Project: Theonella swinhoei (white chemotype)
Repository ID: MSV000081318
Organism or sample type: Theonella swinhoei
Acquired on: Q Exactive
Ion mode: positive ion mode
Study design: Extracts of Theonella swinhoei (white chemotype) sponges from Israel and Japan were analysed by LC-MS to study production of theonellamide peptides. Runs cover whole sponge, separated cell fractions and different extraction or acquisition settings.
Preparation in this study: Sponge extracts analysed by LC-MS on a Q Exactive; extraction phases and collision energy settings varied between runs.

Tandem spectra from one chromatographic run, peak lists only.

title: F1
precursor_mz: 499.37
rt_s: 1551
ions:
- [113.0600, 4]
- [133.0860, 5]
- [199.1693, 88]
- [200.1726, 14]
- [227.2005, 100]
- [228.2038, 99]
- [229.2065, 11]

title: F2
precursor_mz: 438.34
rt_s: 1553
ions:
- [133.0860, 35]
- [177.1121, 7]
- [199.1692, 52]
- [200.1725, 8]
- [227.2004, 100]
- [228.2038, 24]
- [357.2608, 16]
- [358.2635, 3]
- [381.1117, 5]

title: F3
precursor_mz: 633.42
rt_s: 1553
ions:
- [132.1021, 1]
- [133.0860, 10]
- [147.1018, 1]
- [149.0233, 1]
- [149.0600, 1]
- [149.0968, 1]
- [157.0858, 1]
- [165.0912, 1]
- [167.0704, 1]
- [169.0261, 12]
- [169.1012, 1]
- [173.0597, 3]
- [175.0758, 2]
- [175.1328, 1]
- [177.1125, 3]
- [185.0961, 1]
- [199.1692, 2]
- [200.1723, 1]
- [213.0520, 3]
- [215.1060, 1]
- [227.2005, 13]
- [228.2039, 11]
- [229.2066, 7]
- [230.2094, 2]
- [241.1427, 1]
- [244.2634, 16]
- [245.2665, 2]
- [247.2064, 1]
- [257.0778, 2]
- [264.2675, 1]
- [291.2310, 1]
- [301.1038, 1]
- [307.2617, 2]
- [349.1752, 1]
- [557.2203, 1]
- [633.4183, 100]

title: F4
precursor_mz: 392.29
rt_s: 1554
ions:
- [89.0603, 5]
- [125.0001, 3]
- [149.0234, 100]
- [150.0266, 9]
- [167.0339, 5]
- [199.1693, 11]
- [227.2005, 52]
- [313.2346, 7]

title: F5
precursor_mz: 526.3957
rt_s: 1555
ions:
- [57.0707, 4]
- [71.0863, 4]
- [85.1018, 5]
- [89.0603, 26]
- [133.0860, 8]
- [227.2004, 100]
- [228.2038, 24]
- [445.3123, 5]

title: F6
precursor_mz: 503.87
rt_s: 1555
ions:
- [117.0916, 4]
- [125.0001, 100]
- [133.0861, 19]
- [169.0261, 46]
- [177.1122, 4]
- [213.0521, 7]
- [231.0627, 4]
- [257.0791, 6]
- [501.3389, 16]
- [502.3431, 12]

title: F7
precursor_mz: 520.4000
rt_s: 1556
ions:
- [117.0913, 7]
- [125.0000, 100]
- [133.0860, 34]
- [167.0554, 4]
- [169.0260, 70]
- [170.0297, 3]
- [177.1123, 13]
- [185.1897, 4]
- [187.0369, 4]
- [213.0522, 18]
- [227.2001, 4]
- [229.2164, 4]
- [231.0628, 8]
- [244.2635, 5]
- [257.0782, 15]
- [275.0887, 7]
- [299.0616, 12]
- [300.0618, 3]
- [301.1042, 7]
- [319.1148, 5]
- [363.1413, 13]
- [503.2977, 18]
- [504.3005, 6]

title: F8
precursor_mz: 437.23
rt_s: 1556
ions:
- [199.1692, 58]
- [200.1727, 8]
- [227.2004, 100]
- [228.2038, 18]
- [357.2607, 9]
- [437.2343, 6]

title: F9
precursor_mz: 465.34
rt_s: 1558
ions:
- [133.0861, 14]
- [227.2005, 100]
- [228.2039, 17]
- [360.0282, 3]
- [361.0257, 3]

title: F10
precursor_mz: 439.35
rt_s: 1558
ions:
- [117.0916, 3]
- [133.0860, 53]
- [141.1637, 4]
- [149.0235, 3]
- [177.1122, 10]
- [199.1693, 52]
- [200.1727, 11]
- [227.2005, 100]
- [228.2039, 18]
- [357.2608, 10]
- [381.1127, 5]
- [437.2340, 7]

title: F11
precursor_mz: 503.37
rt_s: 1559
ions:
- [117.0913, 4]
- [125.0000, 100]
- [133.0860, 22]
- [169.0261, 47]
- [177.1121, 6]
- [213.0522, 9]
- [231.0630, 3]
- [257.0783, 5]
- [501.3395, 31]

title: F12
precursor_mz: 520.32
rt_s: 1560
ions:
- [117.0914, 7]
- [125.0001, 100]
- [133.0861, 34]
- [141.1638, 3]
- [149.0448, 4]
- [167.0557, 4]
- [169.0261, 75]
- [170.0298, 4]
- [177.1122, 14]
- [185.1903, 4]
- [187.0366, 4]
- [213.0524, 21]
- [227.2004, 5]
- [229.2159, 4]
- [231.0629, 8]
- [257.0785, 15]
- [275.0888, 7]
- [299.0615, 16]
- [300.0615, 4]
- [301.0609, 4]
- [301.1054, 8]
- [319.1147, 5]
- [341.2113, 3]
- [344.9756, 4]
- [363.1414, 12]
- [503.2980, 18]
- [504.3023, 6]

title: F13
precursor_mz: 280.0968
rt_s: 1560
ions:
- [57.0708, 11]
- [72.9378, 4]
- [90.9483, 7]
- [118.9429, 56]
- [136.9533, 41]
- [149.0234, 64]
- [150.0268, 7]
- [160.9895, 50]
- [161.9918, 3]
- [177.0050, 4]
- [179.0002, 100]
- [180.0025, 7]
- [230.8683, 4]

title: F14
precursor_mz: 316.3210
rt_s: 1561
ions:
- [57.0708, 9]
- [70.0659, 4]
- [71.0863, 8]
- [83.0861, 1]
- [85.1018, 5]
- [88.0763, 19]
- [95.0859, 1]
- [100.0759, 1]
- [106.0867, 38]
- [107.0899, 2]
- [225.0420, 1]
- [298.3102, 5]
- [316.3208, 100]

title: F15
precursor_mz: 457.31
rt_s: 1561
ions:
- [98.9846, 8]
- [113.0601, 6]
- [117.0913, 4]
- [125.0001, 100]
- [133.0861, 36]
- [169.0261, 53]
- [177.1120, 5]
- [187.0366, 4]
- [199.1692, 13]
- [200.1726, 14]
- [213.0521, 10]
- [227.2008, 5]
- [231.0625, 6]
- [257.0782, 5]
- [275.0881, 4]
- [319.1150, 7]
- [457.3137, 24]

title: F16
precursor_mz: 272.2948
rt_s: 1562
ions:
- [55.0550, 4]
- [57.0707, 50]
- [58.0660, 26]
- [59.0500, 3]
- [62.0609, 53]
- [67.0549, 4]
- [69.0706, 11]
- [71.0863, 44]
- [72.0452, 10]
- [81.0705, 10]
- [83.0861, 9]
- [85.1018, 27]
- [88.0763, 4]
- [89.0603, 5]
- [90.0556, 29]
- [92.0712, 5]
- [95.0860, 14]
- [97.1017, 6]
- [103.0758, 6]
- [107.0859, 4]
- [109.1016, 9]
- [121.1015, 4]
- [123.1169, 4]
- [135.1170, 3]
- [153.0910, 4]
- [191.0855, 5]
- [209.1536, 7]
- [213.9227, 4]
- [214.9305, 4]
- [226.2527, 6]
- [244.2634, 13]
- [254.2479, 9]
- [254.2840, 7]
- [256.2638, 5]
- [270.2789, 6]
- [272.2945, 100]

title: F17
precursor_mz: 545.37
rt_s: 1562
ions:
- [113.0601, 10]
- [125.0001, 58]
- [133.0860, 19]
- [169.0261, 33]
- [177.1120, 4]
- [199.1693, 5]
- [200.1724, 3]
- [213.0526, 9]
- [227.2005, 11]
- [228.2035, 11]
- [229.2060, 6]
- [230.2087, 3]
- [257.0797, 5]
- [301.1045, 3]
- [469.1658, 4]
- [545.3661, 100]

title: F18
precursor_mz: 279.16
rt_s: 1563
ions:
- [118.9428, 20]
- [136.9532, 14]
- [149.0233, 55]
- [150.0266, 5]
- [160.9895, 48]
- [177.0048, 5]
- [179.0001, 100]
- [180.0024, 6]
- [197.0107, 3]

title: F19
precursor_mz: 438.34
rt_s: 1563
ions:
- [133.0860, 37]
- [177.1123, 7]
- [199.1692, 18]
- [200.1729, 3]
- [227.2004, 100]
- [228.2039, 35]
- [229.2060, 3]
- [357.2606, 11]
- [381.1115, 4]

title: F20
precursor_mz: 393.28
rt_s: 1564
ions:
- [87.0446, 4]
- [89.0603, 5]
- [149.0234, 100]
- [150.0266, 12]
- [167.0339, 6]
- [199.1693, 27]
- [200.1726, 3]
- [227.2004, 56]
- [228.2038, 8]
- [313.2346, 4]

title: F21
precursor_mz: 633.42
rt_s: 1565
ions:
- [133.0861, 15]
- [134.0898, 1]
- [147.0809, 1]
- [147.1020, 1]
- [149.0234, 2]
- [157.0861, 2]
- [169.0261, 11]
- [173.0598, 4]
- [175.0759, 2]
- [175.1332, 1]
- [177.1124, 4]
- [199.1692, 1]
- [213.0525, 2]
- [227.2006, 23]
- [228.2040, 20]
- [229.2066, 11]
- [230.2092, 3]
- [244.2637, 6]
- [247.2056, 2]
- [257.0784, 2]
- [291.2327, 2]
- [304.2840, 1]
- [307.2628, 6]
- [308.2661, 2]
- [425.1414, 1]
- [557.2211, 1]
- [633.4187, 100]

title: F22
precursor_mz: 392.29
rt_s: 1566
ions:
- [89.0603, 5]
- [149.0234, 100]
- [150.0267, 11]
- [167.0339, 6]
- [199.1693, 51]
- [200.1727, 6]
- [227.2005, 51]
- [313.2348, 5]

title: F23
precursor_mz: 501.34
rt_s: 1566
ions:
- [113.0601, 12]
- [117.0918, 4]
- [125.0001, 100]
- [133.0861, 24]
- [169.0262, 50]
- [177.1122, 8]
- [213.0527, 11]
- [227.2005, 7]
- [228.2036, 5]
- [231.0622, 4]
- [257.0784, 6]
- [275.0888, 4]
- [363.1428, 4]
- [501.3401, 57]

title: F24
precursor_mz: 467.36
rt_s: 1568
ions:
- [103.0759, 3]
- [133.0861, 21]
- [177.1121, 3]
- [199.1692, 8]
- [213.1848, 3]
- [227.2004, 100]
- [228.2039, 18]
- [256.2270, 8]

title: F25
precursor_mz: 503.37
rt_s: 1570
ions:
- [117.0913, 6]
- [125.0001, 100]
- [133.0861, 22]
- [169.0261, 49]
- [177.1124, 6]
- [213.0522, 10]
- [231.0625, 4]
- [257.0783, 5]
- [501.3397, 35]

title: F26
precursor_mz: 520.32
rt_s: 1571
ions:
- [117.0914, 8]
- [125.0001, 100]
- [133.0861, 38]
- [134.0895, 3]
- [141.1640, 3]
- [149.0453, 3]
- [167.0555, 5]
- [169.0261, 74]
- [170.0295, 4]
- [177.1123, 16]
- [185.1897, 4]
- [187.0367, 3]
- [213.0523, 20]
- [227.2007, 6]
- [229.2159, 4]
- [231.0630, 8]
- [257.0784, 15]
- [275.0890, 7]
- [299.0617, 19]
- [300.0621, 5]
- [301.1042, 8]
- [319.1151, 5]
- [341.2111, 3]
- [344.9767, 4]
- [359.0274, 3]
- [363.1412, 12]
- [503.2984, 20]
- [504.3013, 6]

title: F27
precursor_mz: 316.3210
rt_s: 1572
ions:
- [57.0707, 10]
- [70.0659, 5]
- [71.0863, 8]
- [85.1018, 5]
- [88.0763, 19]
- [106.0867, 44]
- [107.0905, 2]
- [298.3104, 5]
- [316.3208, 100]

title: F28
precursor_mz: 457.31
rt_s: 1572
ions:
- [98.9847, 8]
- [113.0601, 6]
- [125.0000, 100]
- [133.0861, 36]
- [169.0261, 49]
- [177.1120, 5]
- [187.0367, 4]
- [213.0523, 9]
- [227.2002, 4]
- [231.0631, 5]
- [257.0783, 5]
- [275.0886, 5]
- [319.1154, 6]
- [457.3135, 67]

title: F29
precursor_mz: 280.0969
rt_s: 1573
ions:
- [57.0707, 11]
- [72.9378, 3]
- [90.9482, 8]
- [118.9428, 51]
- [136.9532, 46]
- [149.0233, 67]
- [150.0266, 7]
- [160.9894, 47]
- [177.0048, 4]
- [179.0000, 100]
- [180.0025, 7]
- [230.8683, 3]

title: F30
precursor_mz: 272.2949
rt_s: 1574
ions:
- [55.0552, 4]
- [57.0708, 53]
- [58.0660, 24]
- [62.0609, 50]
- [67.0550, 5]
- [69.0707, 11]
- [71.0863, 45]
- [72.0452, 9]
- [72.0897, 3]
- [81.0706, 10]
- [83.0862, 8]
- [85.1018, 29]
- [88.0763, 6]
- [89.0604, 4]
- [90.0556, 29]
- [92.0712, 18]
- [93.0705, 3]
- [95.0861, 11]
- [97.1018, 7]
- [99.0809, 3]
- [103.0759, 7]
- [107.0860, 4]
- [109.1017, 7]
- [121.1015, 5]
- [123.1171, 4]
- [153.0910, 3]
- [191.0859, 5]
- [209.1536, 5]
- [213.9229, 3]
- [226.2527, 7]
- [244.2634, 13]
- [254.2477, 7]
- [254.2839, 7]
- [256.2635, 3]
- [270.2791, 5]
- [272.2946, 100]
